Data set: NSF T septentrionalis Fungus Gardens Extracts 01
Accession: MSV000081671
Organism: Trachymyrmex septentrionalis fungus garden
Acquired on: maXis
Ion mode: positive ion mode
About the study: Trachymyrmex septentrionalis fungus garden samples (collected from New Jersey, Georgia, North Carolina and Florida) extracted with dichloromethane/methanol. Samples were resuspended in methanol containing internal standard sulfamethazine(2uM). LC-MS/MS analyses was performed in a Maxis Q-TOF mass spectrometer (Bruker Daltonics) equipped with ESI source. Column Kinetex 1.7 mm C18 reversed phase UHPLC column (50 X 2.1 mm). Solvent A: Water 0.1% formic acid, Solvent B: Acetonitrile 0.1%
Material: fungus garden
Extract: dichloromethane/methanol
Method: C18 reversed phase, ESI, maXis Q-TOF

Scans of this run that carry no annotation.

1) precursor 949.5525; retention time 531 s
Mass | 184.0722 | 247.1067 | 265.2224 | 311.2887 | 311.3247 | 384.3253 | 524.4993 | 617.2432 | 946.6167 | 949.5474
RA | 5 | 5 | 6 | 9 | 4 | 5 | 5 | 5 | 5 | 100

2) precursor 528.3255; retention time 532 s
Mass | 209.1332 | 210.1358 | 251.1387 | 290.0746 | 316.1788 | 355.2085 | 362.0673 | 363.0709 | 405.2164 | 433.2606
RA | 86 | 25 | 45 | 14 | 12 | 14 | 100 | 21 | 17 | 18

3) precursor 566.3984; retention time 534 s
Mass | 191.1429 | 239.1447 | 265.1562 | 282.2850 | 351.2638 | 399.2657 | 400.2687 | 401.2461 | 415.2722 | 429.2771
RA | 100 | 61 | 16 | 12 | 28 | 50 | 22 | 15 | 12 | 13

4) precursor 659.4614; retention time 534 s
Mass | 298.3066 | 310.3126 | 311.3148 | 353.2863 | 362.3408 | 371.2411 | 428.7415 | 448.3025 | 564.3713 | 659.4586
RA | 49 | 83 | 43 | 26 | 100 | 31 | 26 | 33 | 27 | 60

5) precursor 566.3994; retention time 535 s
Mass | 191.1450 | 192.1457 | 239.1425 | 240.1446 | 266.1602 | 293.1424 | 295.2047 | 302.2196 | 399.2669 | 564.3598
RA | 100 | 22 | 30 | 11 | 12 | 11 | 38 | 11 | 40 | 9

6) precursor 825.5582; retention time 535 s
Mass | 249.0662 | 311.2952 | 350.2704 | 351.2679 | 375.2972 | 430.2329 | 448.2414 | 473.2781 | 491.2899 | 509.2975
RA | 92 | 34 | 84 | 38 | 30 | 40 | 87 | 100 | 50 | 33

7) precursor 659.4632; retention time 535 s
Mass | 298.3098 | 299.3133 | 310.3144 | 353.2950 | 362.3414 | 375.2902 | 389.2489 | 505.3490 | 563.3697 | 659.4584
RA | 86 | 23 | 53 | 23 | 100 | 19 | 25 | 19 | 26 | 31

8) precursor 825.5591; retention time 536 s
Mass | 249.0636 | 309.2622 | 311.2956 | 332.2573 | 350.2664 | 351.2788 | 449.2596 | 473.2785 | 474.2913 | 823.4781
RA | 97 | 29 | 100 | 27 | 94 | 33 | 31 | 66 | 27 | 24

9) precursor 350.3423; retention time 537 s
Mass | 167.9989 | 198.1845 | 208.2090 | 226.2539 | 233.2260 | 247.8934 | 251.2376 | 268.2657 | 330.2261 | 350.3379
RA | 14 | 17 | 10 | 14 | 24 | 11 | 12 | 43 | 24 | 100

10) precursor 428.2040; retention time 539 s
Mass | 207.1107 | 219.1154 | 221.1313 | 225.1614 | 268.0813 | 324.1447 | 325.1526 | 326.1443 | 351.2368 | 426.4044
RA | 11 | 17 | 47 | 11 | 11 | 100 | 15 | 15 | 11 | 29

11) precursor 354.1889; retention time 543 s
Mass | 228.0482 | 229.0509 | 230.0459 | 268.0803 | 269.0881 | 270.0766 | 282.0912 | 283.0970 | 351.3467 | 354.1889
RA | 42 | 7 | 4 | 11 | 5 | 2 | 3 | 2 | 2 | 100

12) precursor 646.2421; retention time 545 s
Mass | 266.0337 | 438.1738 | 439.1745 | 440.1683 | 643.4278 | 646.2417
RA | 3 | 100 | 17 | 9 | 4 | 23

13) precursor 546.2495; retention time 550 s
Mass | 183.0614 | 217.1572 | 231.1743 | 232.1779 | 324.1997 | 490.1873 | 491.1948 | 533.3394 | 544.4838 | 546.2516
RA | 5 | 5 | 100 | 26 | 6 | 16 | 5 | 7 | 6 | 28

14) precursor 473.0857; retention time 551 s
Mass | 167.9945 | 169.9935 | 207.9913 | 248.1917 | 306.0971 | 308.0956 | 337.1898 | 471.3194 | 471.3659 | 471.3906
RA | 58 | 31 | 23 | 39 | 100 | 25 | 29 | 41 | 23 | 29

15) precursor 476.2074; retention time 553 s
Mass | 167.9913 | 239.1466 | 245.1201 | 260.0240 | 316.0820 | 337.1891 | 364.3658 | 420.1415 | 421.1473 | 476.2041
RA | 37 | 68 | 27 | 27 | 100 | 26 | 51 | 96 | 26 | 100

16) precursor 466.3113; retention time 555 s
Mass | 174.1424 | 190.0908 | 206.1089 | 218.1540 | 230.0643 | 293.1899 | 294.1903 | 365.3546 | 411.2379 | 464.4262
RA | 11 | 20 | 12 | 13 | 12 | 100 | 60 | 11 | 11 | 35

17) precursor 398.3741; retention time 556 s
Mass | 216.1854 | 233.2227 | 237.2632 | 275.2757 | 278.2980 | 303.3089 | 313.2897 | 317.1169 | 321.3293 | 338.3416
RA | 17 | 15 | 14 | 15 | 14 | 22 | 14 | 14 | 18 | 100

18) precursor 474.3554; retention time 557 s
Mass | 232.0944 | 233.1200 | 307.2318 | 308.2929 | 337.1783 | 354.1444 | 362.2339 | 363.2349 | 364.3576 | 474.3533
RA | 6 | 6 | 6 | 9 | 6 | 5 | 31 | 9 | 7 | 100

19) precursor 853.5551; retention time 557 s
Mass | 184.0383 | 248.0299 | 249.0639 | 266.0446 | 273.0618 | 284.0502 | 291.0737 | 309.0852 | 327.0954 | 807.9968
RA | 29 | 33 | 25 | 31 | 13 | 29 | 100 | 35 | 36 | 21

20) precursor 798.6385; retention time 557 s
Mass | 364.3578 | 365.3583 | 413.2702 | 524.4775 | 704.5024
RA | 100 | 26 | 10 | 5 | 3

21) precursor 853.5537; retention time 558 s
Mass | 184.0377 | 193.0963 | 248.0318 | 249.0612 | 266.0441 | 273.0631 | 284.0541 | 291.0731 | 309.0849 | 327.0948
RA | 27 | 32 | 40 | 48 | 47 | 26 | 66 | 100 | 53 | 53

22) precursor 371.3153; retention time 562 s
Mass | 168.9987 | 197.1197 | 200.9753 | 277.1531 | 303.2088 | 312.3258 | 312.3643 | 313.3234 | 316.0923 | 317.2331
RA | 9 | 10 | 10 | 11 | 9 | 100 | 10 | 20 | 16 | 9

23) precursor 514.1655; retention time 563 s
Mass | 167.9953 | 215.0816 | 216.0921 | 217.0982 | 231.1173 | 232.1216 | 241.1430 | 249.0640 | 255.1131 | 282.0363
RA | 4 | 7 | 26 | 10 | 100 | 12 | 4 | 5 | 10 | 11

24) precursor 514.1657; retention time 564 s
Mass | 167.9909 | 203.1224 | 215.0949 | 216.0938 | 231.1174 | 232.1232 | 243.0608 | 282.0377 | 348.2494 | 512.5164
RA | 13 | 12 | 12 | 50 | 100 | 20 | 15 | 23 | 14 | 13

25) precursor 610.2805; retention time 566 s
Mass | 189.1263 | 217.1608 | 281.1543 | 295.2061 | 296.2087 | 356.1125 | 443.2961 | 444.2946 | 554.2192 | 610.2780
RA | 4 | 6 | 5 | 100 | 23 | 11 | 8 | 4 | 4 | 20

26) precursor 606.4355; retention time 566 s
Mass | 217.1594 | 258.1472 | 276.1592 | 295.2068 | 322.1649 | 336.1801 | 356.1110 | 434.2943 | 443.2952 | 606.4364
RA | 9 | 16 | 20 | 100 | 10 | 7 | 13 | 8 | 7 | 9

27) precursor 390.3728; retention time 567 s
Mass | 193.1954 | 238.2147 | 284.2948 | 290.2618 | 291.2666 | 306.2744 | 307.2860 | 388.2428 | 388.3593 | 390.3673
RA | 19 | 26 | 26 | 23 | 22 | 26 | 22 | 20 | 60 | 100

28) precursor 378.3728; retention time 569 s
Mass | 169.0003 | 170.1517 | 211.1499 | 227.1767 | 296.2978 | 326.0546 | 333.2504 | 360.1874 | 376.3587 | 378.3752
RA | 14 | 11 | 28 | 39 | 16 | 15 | 11 | 11 | 18 | 100

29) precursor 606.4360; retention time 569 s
Mass | 258.1518 | 276.1628 | 295.2080 | 322.1615 | 336.1816 | 418.1401 | 430.3129 | 434.2870 | 464.3089 | 465.3239
RA | 22 | 30 | 100 | 39 | 43 | 22 | 24 | 28 | 44 | 24

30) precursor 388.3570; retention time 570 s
Mass | 167.9973 | 195.1759 | 205.1357 | 220.1165 | 256.2609 | 284.2982 | 308.2940 | 386.3360 | 386.3784 | 388.3537
RA | 14 | 15 | 14 | 14 | 14 | 47 | 22 | 26 | 16 | 100
